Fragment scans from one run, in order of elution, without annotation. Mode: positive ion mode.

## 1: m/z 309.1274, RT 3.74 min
109.099	631
111.078	788
127.076	815
127.108	631
134.891	552
138.092	473
157.104	973
181.084	473
183.140	552
210.120	578
211.163	605
212.927	999
223.171	867
227.963	815
251.012	657
251.176	920
251.198	893
264.111	631
264.166	657
282.992	683
286.082	762
290.896	473
291.069	788
292.195	631
293.212	526
293.855	552
300.902	736
307.183	552

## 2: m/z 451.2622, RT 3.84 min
173.124	565
191.106	500
223.056	587
249.079	565
252.168	543
257.151	717
259.074	587
265.139	587
281.136	500
319.134	695
334.171	543
335.193	999
345.356	587
376.223	543
378.219	587
382.218	630
388.976	543
394.198	565
401.087	521
407.249	500
412.895	521
421.768	521
426.904	608
431.249	674
432.257	761
433.248	543
449.208	543
449.258	761

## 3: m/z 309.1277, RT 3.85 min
123.081	127
124.084	146
143.096	160
145.046	120
149.060	140
156.085	186
169.125	180
175.145	120
191.106	220
193.121	160
218.072	113
224.885	213
232.143	280
245.028	273
247.049	133
251.126	113
251.953	40
273.149	87
274.184	173
293.217	153
295.051	200
307.121	127
309.131	999

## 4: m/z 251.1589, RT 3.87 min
97.988	40
99.043	52
101.065	50
116.985	55
122.099	50
135.112	52
167.059	46
170.081	44
175.133	65
209.084	34
212.110	73
213.909	54
214.956	63
215.067	55
217.102	22
217.161	57
219.916	52
220.055	52
220.102	34
232.046	48
232.996	46
233.153	63
234.937	55
235.129	69
242.072	67
249.178	26
251.161	999

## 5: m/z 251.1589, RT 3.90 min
99.077	59
117.092	70
139.079	55
148.112	57
151.981	65
158.989	57
191.912	41
194.973	18
201.079	49
207.096	27
216.948	43
217.155	45
233.002	41
233.095	51
233.148	41
234.952	45
235.088	41
244.068	57
251.161	999

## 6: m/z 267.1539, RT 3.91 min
125.099	270
133.104	214
157.014	143
174.998	246
177.081	182
195.134	198
213.214	48
235.107	127
236.107	309
245.074	278
249.093	111
250.065	230
255.050	103
267.156	999

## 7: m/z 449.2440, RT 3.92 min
125.094	854
133.064	381
151.116	407
177.065	394
183.089	368
195.062	368
213.039	421
231.127	473
250.138	434
251.115	421
251.153	381
274.899	368
275.153	368
285.156	394
318.080	368
335.182	526
339.124	434
346.068	486
360.176	434
378.050	381
411.207	421
427.112	368
429.230	394
431.185	579
431.254	407
433.248	999
434.266	447
447.235	605

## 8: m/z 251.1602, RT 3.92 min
95.045	90
99.002	69
111.075	32
117.095	49
125.037	75
137.059	95
138.987	43
168.925	75
195.909	90
209.947	49
212.084	72
214.084	92
217.123	87
221.090	87
232.073	84
232.923	69
233.141	104
234.119	52
234.153	49
234.953	167
251.160	999

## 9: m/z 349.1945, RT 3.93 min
83.086	284
105.015	164
111.082	250
133.097	241
169.086	181
184.101	190
204.093	146
207.057	164
207.097	233
217.149	215
229.076	233
236.113	250
237.072	172
263.070	233
267.081	293
285.170	190
287.130	129
289.023	215
293.124	233
306.865	198
314.133	146
321.093	233
330.876	267
331.207	215
333.205	146
346.970	250
347.211	241
349.197	999

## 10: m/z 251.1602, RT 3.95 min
97.067	148
113.068	124
117.071	120
123.041	124
125.115	76
151.111	92
162.936	56
212.073	128
231.046	72
235.169	92
239.936	104
240.106	104
242.128	96
251.162	999

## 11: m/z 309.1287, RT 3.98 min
84.958	149
97.063	165
125.095	124
134.932	149
145.101	93
149.094	149
165.052	98
167.110	124
169.096	206
176.118	165
212.967	82
227.143	139
229.070	108
236.852	129
237.143	134
249.100	144
252.165	82
256.159	103
267.100	113
275.111	124
283.119	149
289.179	124
290.142	149
290.892	170
292.154	144
307.147	268
307.187	216
309.131	999

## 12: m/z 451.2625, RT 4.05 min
84.942	171
96.089	138
135.085	162
145.084	214
158.099	190
205.090	162
209.072	143
209.148	143
211.068	171
227.109	143
241.047	157
245.138	205
254.999	157
261.108	195
263.121	319
311.156	143
335.177	442
349.202	147
373.161	185
391.216	162
393.225	228
404.055	171
414.234	176
434.260	147
449.216	205
449.249	252
449.291	157
451.268	999

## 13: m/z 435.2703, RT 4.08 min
99.041	161
123.043	149
148.050	155
189.109	149
206.066	143
219.064	155
221.079	178
226.078	172
231.119	297
235.099	166
245.071	166
245.140	172
249.157	172
251.153	178
269.047	155
279.065	172
281.135	166
291.157	202
328.973	190
335.180	149
367.226	178
378.190	149
394.046	190
401.223	166
417.129	155
419.245	149
433.192	155
435.268	999

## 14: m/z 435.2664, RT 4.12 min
137.055	636
159.079	727
173.068	636
194.062	954
213.111	681
227.126	681
231.126	704
245.141	727
249.147	659
261.106	613
275.114	977
299.087	704
319.151	999
322.150	727
335.223	591
336.190	591
347.052	681
347.219	591
366.238	568
377.238	659
382.743	613
402.328	636
408.233	613
413.161	568
417.264	568
419.243	818
433.217	818
433.251	749

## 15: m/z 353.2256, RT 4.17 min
131.108	115
167.054	120
181.050	111
190.173	85
195.104	85
196.163	90
205.073	162
211.094	115
247.077	85
248.023	111
270.035	102
277.160	115
279.073	102
289.173	226
291.202	98
304.272	102
307.124	124
332.403	141
332.894	111
333.141	120
334.895	120
335.205	102
336.183	102
336.914	94
337.213	94
342.054	90
351.213	307
353.230	999

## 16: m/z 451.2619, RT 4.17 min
99.041	235
125.017	317
126.982	219
143.098	219
165.096	284
175.076	203
181.034	284
185.124	235
217.141	219
237.103	195
251.122	292
297.079	195
337.118	268
341.042	252
349.196	203
352.867	244
364.225	195
393.254	292
419.226	211
422.237	276
429.202	252
430.226	235
435.268	252
443.189	235
449.163	235
449.226	284
449.255	901
451.267	999

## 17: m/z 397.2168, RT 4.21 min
94.071	173
114.061	194
126.101	180
165.052	166
183.086	194
207.177	194
237.133	194
251.090	166
260.078	160
265.109	194
283.142	160
287.161	187
297.189	194
319.122	194
333.129	180
337.198	160
338.058	236
339.216	173
343.204	243
345.240	180
354.125	215
358.154	222
379.147	284
380.191	180
381.147	194
392.419	229
395.243	229
397.223	999

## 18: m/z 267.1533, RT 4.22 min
99.041	196
167.069	139
181.052	92
217.073	167
219.052	121
230.994	150
231.058	196
233.112	133
235.037	110
246.142	196
248.776	35
249.138	121
250.942	121
258.001	225
265.148	139
267.157	999

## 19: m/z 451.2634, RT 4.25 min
93.066	180
113.064	153
161.090	200
189.054	166
193.118	146
206.069	153
214.968	146
257.078	140
263.080	140
263.122	160
268.016	213
269.142	173
323.159	153
324.115	166
333.177	340
337.111	186
349.211	173
353.193	193
376.052	173
387.974	180
413.218	206
423.224	226
433.221	153
433.251	206
440.209	253
449.171	146
449.242	293
451.266	999

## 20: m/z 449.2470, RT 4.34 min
125.094	164
136.084	212
148.096	205
155.106	226
165.019	171
167.067	164
171.097	205
189.111	212
191.020	253
195.101	219
195.881	246
207.137	164
227.124	705
228.131	205
245.168	212
255.034	157
263.080	178
263.115	157
291.153	157
302.094	157
397.215	185
415.233	999
416.234	376
442.258	205
447.203	219
447.244	260
447.694	171
449.250	315

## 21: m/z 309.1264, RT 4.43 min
113.057	999
152.082	416
155.029	583
165.085	638
195.101	777
199.122	777
207.097	666
216.126	388
229.845	167
247.083	555
249.144	666
263.079	583
275.170	861
284.094	527
285.072	611
291.146	694
291.201	555
291.905	611
297.151	638
299.132	916
307.155	416
307.180	611

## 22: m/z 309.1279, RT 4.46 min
81.068	163
85.067	234
100.001	213
125.095	170
155.071	156
165.795	177
166.959	262
184.120	262
207.094	170
224.936	163
233.151	156
237.928	248
249.037	198
263.196	248
265.089	156
279.165	170
288.167	156
290.125	170
291.200	241
292.109	170
293.179	149
297.148	234
299.121	220
301.914	177
302.098	234
307.149	191
307.197	177
309.129	999

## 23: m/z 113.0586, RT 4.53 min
77.466	16
110.018	45
113.060	999

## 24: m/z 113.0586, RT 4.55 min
112.069	147
112.759	125
113.059	999
113.161	165
113.197	49

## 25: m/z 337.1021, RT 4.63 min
132.045	52
177.169	142
178.055	283
183.135	306
223.124	164
227.131	149
227.188	149
245.096	194
248.136	194
263.073	253
275.081	164
279.229	201
283.082	149
285.099	157
291.208	142
298.949	119
303.200	239
305.173	142
321.125	157
321.157	89
330.887	164
335.180	552
335.208	403
337.106	999

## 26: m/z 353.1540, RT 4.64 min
98.061	124
109.065	129
111.080	150
140.872	135
141.021	176
149.101	135
154.840	150
167.107	119
168.077	129
204.896	145
211.065	114
223.132	135
226.123	160
230.928	140
231.891	93
248.176	93
253.145	104
277.215	135
299.183	119
305.127	150
323.108	140
325.163	119
327.018	155
327.923	114
346.147	155
351.180	124
351.225	228
353.155	999

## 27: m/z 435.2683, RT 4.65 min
131.106	141
155.039	161
165.049	97
185.083	93
196.104	102
227.130	97
239.091	132
245.083	117
246.066	102
248.057	107
265.089	107
267.084	151
283.189	97
301.063	132
301.088	132
319.695	146
327.155	161
337.096	112
351.204	117
352.788	97
378.194	175
384.842	161
393.176	112
399.241	117
432.144	185
433.215	268
433.267	249
435.270	999

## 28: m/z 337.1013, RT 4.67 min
96.918	263
97.030	147
147.065	201
150.099	155
177.049	294
213.019	194
213.156	170
225.124	163
226.105	232
230.217	225
252.851	248
256.123	240
279.095	194
283.176	217
289.145	178
293.128	217
295.091	232
301.174	294
301.371	155
313.135	209
317.133	163
318.226	194
325.073	170
326.101	232
331.144	163
335.178	256
335.215	488
337.106	999

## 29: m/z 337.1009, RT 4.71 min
109.099	87
163.068	78
203.130	84
211.068	105
231.056	72
233.067	81
237.134	60
243.081	84
247.168	69
250.867	108
260.246	99
261.040	63
261.111	66
263.081	105
277.087	84
283.083	81
287.084	87
289.146	60
290.164	102
293.078	90
295.089	96
305.132	114
309.909	81
310.162	108
317.102	72
335.184	192
335.221	126
337.106	999

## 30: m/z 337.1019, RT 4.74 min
99.045	104
153.140	77
178.074	118
206.115	109
213.031	168
223.064	141
227.146	114
238.147	109
257.071	132
263.077	95
273.057	132
277.166	127
279.106	136
291.154	86
291.194	86
292.900	141
293.984	141
295.027	104
300.076	104
303.127	91
310.129	200
317.169	91
319.196	109
321.232	109
329.884	127
335.181	186
335.226	127
337.103	999

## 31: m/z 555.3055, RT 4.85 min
126.097	201
161.101	290
167.111	234
171.104	226
173.132	226
181.096	218
215.095	185
229.080	210
239.070	250
293.197	250
301.144	185
305.090	193
309.179	193
309.205	218
363.265	185
379.013	210
385.140	193
410.229	193
419.464	314
426.707	210
445.020	282
485.286	218
522.386	210
552.241	226
553.266	258
553.320	379
553.370	330
555.313	999

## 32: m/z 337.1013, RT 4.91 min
121.061	428
121.956	122
189.068	489
191.017	448
221.091	387
252.127	510
256.175	408
257.026	306
264.056	632
269.067	347
277.143	347
279.175	510
280.008	408
283.082	489
291.157	245
300.008	387
301.195	245
304.074	367
308.899	571
317.087	408
317.126	510
319.184	632
334.239	285
335.121	530
335.187	999
335.225	489

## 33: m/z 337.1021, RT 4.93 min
109.084	86
206.934	72
225.041	77
230.112	113
234.104	90
239.088	59
245.074	77
247.080	163
277.179	108
277.211	99
285.732	41
289.085	86
301.092	81
303.155	54
308.906	108
316.095	77
326.137	108
334.130	172
334.902	90
335.230	108
337.104	999

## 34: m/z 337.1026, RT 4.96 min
111.118	134
187.129	134
221.102	115
227.056	159
233.051	178
235.087	165
242.925	172
243.027	178
248.874	127
249.066	185
262.189	197
276.159	191
279.156	146
284.881	165
289.135	108
297.121	159
303.196	108
303.866	102
307.138	185
316.148	235
318.042	191
335.143	204
335.223	318
337.106	999

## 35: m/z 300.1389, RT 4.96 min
98.106	236
103.055	254
109.101	200
125.095	300
179.176	336
189.112	191
195.038	191
198.112	281
199.161	418
203.053	281
212.108	381
221.064	182
221.117	245
227.041	254
233.048	254
241.075	218
242.897	272
245.077	236
246.079	209
249.058	245
249.083	227
263.080	999
269.077	200
282.058	272
291.120	300
291.361	200
298.124	236
300.143	563

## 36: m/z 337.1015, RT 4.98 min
125.063	76
149.130	80
151.075	90
156.979	83
209.044	80
210.990	87
211.094	163
240.152	119
263.096	90
268.149	87
271.040	76
278.946	94
289.220	76
294.025	58
295.684	51
297.175	76
301.212	98
306.144	130
307.148	130
319.179	87
321.171	87
324.015	127
331.902	112
334.822	47
335.183	152
335.213	65
335.252	90
337.106	999

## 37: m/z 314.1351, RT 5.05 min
97.101	175
105.038	133
111.080	151
125.099	223
143.104	142
149.055	246
153.089	156
154.098	156
180.089	137
189.113	147
191.031	237
209.054	170
227.064	142
227.132	142
229.088	175
230.103	156
245.070	251
257.180	175
263.083	341
263.145	151
278.225	175
287.124	156
293.155	147
294.217	147
295.116	175
296.142	137
302.926	147
314.137	999

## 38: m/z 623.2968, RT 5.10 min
97.066	160
99.045	150
121.102	155
233.076	145
241.104	150
247.171	155
265.093	176
265.138	135
279.213	155
283.099	150
297.066	166
327.964	155
337.122	176
337.166	160
350.194	217
371.682	140
399.123	166
413.214	207
435.202	191
437.211	166
442.829	160
452.275	171
460.396	145
474.037	181
500.285	176
620.313	160
621.378	186
623.304	999

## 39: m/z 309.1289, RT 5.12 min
119.044	76
123.080	76
135.103	76
149.011	62
157.019	62
189.110	46
201.043	85
211.172	92
217.080	62
217.155	76
221.929	58
227.038	60
227.060	51
235.087	58
263.077	115
264.085	152
265.132	53
265.885	64
267.068	48
281.101	62
282.888	74
283.029	60
286.042	51
287.121	97
290.695	60
291.130	55
291.203	60
309.132	999

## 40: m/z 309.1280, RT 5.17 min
87.042	98
124.039	105
147.121	94
149.138	76
177.942	90
227.058	83
229.038	83
239.135	98
245.069	69
245.184	83
257.183	47
260.140	156
263.093	90
264.180	65
265.184	80
271.090	123
284.243	87
290.136	62
291.192	51
293.212	94
309.132	999

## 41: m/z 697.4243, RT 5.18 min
135.088	227
197.129	178
227.119	165
247.093	190
250.057	208
261.133	196
271.093	153
294.101	239
323.145	172
375.080	184
378.083	159
389.227	159
407.233	172
421.330	172
435.289	159
437.198	999
438.196	239
439.179	190
457.214	172
458.731	245
507.267	257
513.742	172
532.089	172
564.324	184
599.324	196
614.207	178
664.313	153
697.422	215

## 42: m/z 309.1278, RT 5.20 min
121.100	806
125.097	806
189.088	806
211.176	966
227.017	322
249.179	612
263.065	999
273.186	709
284.979	451
291.158	870
297.228	741
305.100	999
307.261	773

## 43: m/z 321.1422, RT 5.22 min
107.082	141
111.076	146
125.097	146
135.083	151
155.033	161
163.040	176
165.124	191
184.077	130
189.113	191
191.009	125
196.928	196
208.030	141
209.052	356
223.072	181
227.060	693
227.128	125
233.091	130
245.067	286
245.137	120
245.871	120
246.067	151
253.057	146
263.080	999
264.087	246
265.077	125
267.075	130
271.211	125
281.097	146

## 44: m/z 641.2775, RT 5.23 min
213.122	123
221.115	115
227.061	174
227.127	383
228.064	149
243.040	166
245.076	217
263.080	421
283.081	140
287.118	119
295.195	140
299.040	123
301.091	217
305.803	115
316.213	115
409.120	140
415.115	145
427.356	132
453.179	489
454.208	200
459.175	119
471.191	268
562.211	119
563.440	119
605.336	119
629.653	128
629.912	119
641.287	999

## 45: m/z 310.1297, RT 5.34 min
79.051	198
210.114	336
211.137	227
215.918	198
219.178	218
247.017	158
249.936	208
251.908	247
256.171	178
259.076	129
265.138	257
268.906	198
273.185	208
290.953	168
291.109	218
293.207	257
299.156	148
301.063	247
301.177	138
310.134	999

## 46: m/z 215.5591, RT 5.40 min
90.904	55
99.945	101
104.997	156
105.033	999
106.038	302
160.989	339
178.984	220
179.003	257
186.101	229
194.101	220
197.012	302
204.058	339
205.059	257
205.247	73

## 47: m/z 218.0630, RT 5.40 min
95.012	75
105.033	999
105.058	59
106.037	137
117.000	81
147.980	59
153.089	72
154.120	62
160.992	212
161.019	62
161.991	91
173.097	43
178.968	70
178.995	94
180.006	164
195.047	271
195.152	40
197.015	188
197.249	72
197.988	67
202.013	67
204.052	91
205.010	62
207.060	40
214.928	99
215.021	771

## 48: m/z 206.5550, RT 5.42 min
81.036	69
100.994	75
105.034	999
107.037	56
160.992	191
164.840	31
179.001	187
195.049	60
197.013	262
198.008	48
204.056	87

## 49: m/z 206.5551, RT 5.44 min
105.011	109
105.033	999
106.032	269
160.991	160
162.981	113
170.955	101
176.999	97
178.999	210
180.995	42
195.048	365
196.855	105
197.009	315
200.986	126

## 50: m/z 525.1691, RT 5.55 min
88.036	86
99.043	59
171.101	53
199.114	70
233.039	55
240.139	57
265.174	61
287.107	53
307.180	59
320.212	57
323.245	64
333.144	103
350.276	53
351.287	61
361.262	66
362.297	70
367.020	53
379.202	68
418.184	55
435.334	59
461.439	66
469.059	77
473.893	75
477.834	70
478.753	70
491.230	70
508.325	66
525.174	999

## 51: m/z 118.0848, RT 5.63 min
118.086	999

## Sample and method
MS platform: maXis
Method: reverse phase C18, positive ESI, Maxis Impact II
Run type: blank
Data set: Lululemon clothes study
Repository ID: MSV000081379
